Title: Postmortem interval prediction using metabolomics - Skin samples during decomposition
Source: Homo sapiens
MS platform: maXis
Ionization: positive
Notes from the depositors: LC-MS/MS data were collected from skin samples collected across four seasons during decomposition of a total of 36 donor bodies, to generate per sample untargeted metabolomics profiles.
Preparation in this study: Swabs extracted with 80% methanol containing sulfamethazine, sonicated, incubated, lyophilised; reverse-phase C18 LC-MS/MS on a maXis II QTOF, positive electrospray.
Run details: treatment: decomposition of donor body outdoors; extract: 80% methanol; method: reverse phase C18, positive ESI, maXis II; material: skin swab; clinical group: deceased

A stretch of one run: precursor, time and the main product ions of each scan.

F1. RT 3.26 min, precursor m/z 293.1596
main peaks (above 20% of base peak): 93.0725,137.0491,275.1599,277.1541 | other peaks (below 20%): 95.0510,135.0793,149.0378,165.1107,170.0417,178.0876,188.0291,195.1046,247.1462,258.0926

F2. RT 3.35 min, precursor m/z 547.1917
main peaks (above 20% of base peak): 337.1041 | other peaks (below 20%): 233.0805,234.0767,240.1390,245.0581,247.0592,251.1625,263.0833,338.0415,338.0880,338.1116,339.1125

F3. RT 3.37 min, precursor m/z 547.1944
main peaks (above 20% of base peak): 337.1043,338.1062 | other peaks (below 20%): 99.0321,233.0806,338.0487,505.2920

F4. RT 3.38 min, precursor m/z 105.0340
main peaks (above 20% of base peak): 105.0361 | other peaks (below 20%): 104.9677,104.9954,105.0699

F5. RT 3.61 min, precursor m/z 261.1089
main peaks (above 20% of base peak): 235.0906,261.1066 | other peaks (below 20%): 112.8997,197.0153,219.8742,225.1122,259.0870

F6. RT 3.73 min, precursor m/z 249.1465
main peaks (above 20% of base peak): 97.9518,109.0584,133.0197,181.0921,212.1222,215.0184,230.2062

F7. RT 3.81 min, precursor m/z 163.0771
main peaks (above 20% of base peak): 163.0755 | other peaks (below 20%): 105.0344,106.0327,115.0565,131.0892,154.9881

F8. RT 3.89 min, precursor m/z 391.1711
main peaks (above 20% of base peak): 391.1661 | other peaks (below 20%): 97.0974,105.0356,149.0955,171.1203,193.1655,207.0347,217.1438,231.1141,231.1383,245.1345,246.1475,373.2246,374.2362

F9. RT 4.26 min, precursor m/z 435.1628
main peaks (above 20% of base peak): 435.1616 | other peaks (below 20%): 97.1043,227.1259,235.1393,236.1310,245.1362,247.1401,317.1404,344.3360,377.1574,415.2313,433.1772,433.2164,433.2570

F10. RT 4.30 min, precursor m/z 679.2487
main peaks (above 20% of base peak): 337.1019,365.1329,366.1389 | other peaks (below 20%): 81.0362,111.0592,129.0778,179.0961,209.1201,212.1088,273.0998,337.0523,338.1134,367.2006,619.0223

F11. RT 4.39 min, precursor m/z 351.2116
main peaks (above 20% of base peak): 349.1937,351.2118 | other peaks (below 20%): 101.0597,113.0868,165.1156,177.0874,215.0175,226.1312,233.0934,246.1114,264.1400,283.1229,305.2001,349.1456

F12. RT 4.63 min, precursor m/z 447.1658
main peaks (above 20% of base peak): 99.0458,118.0878,132.1037,204.1459,229.0613,233.0759,235.1354,262.1033,341.0362,345.1173,371.2633,405.0736,429.2256,445.2868
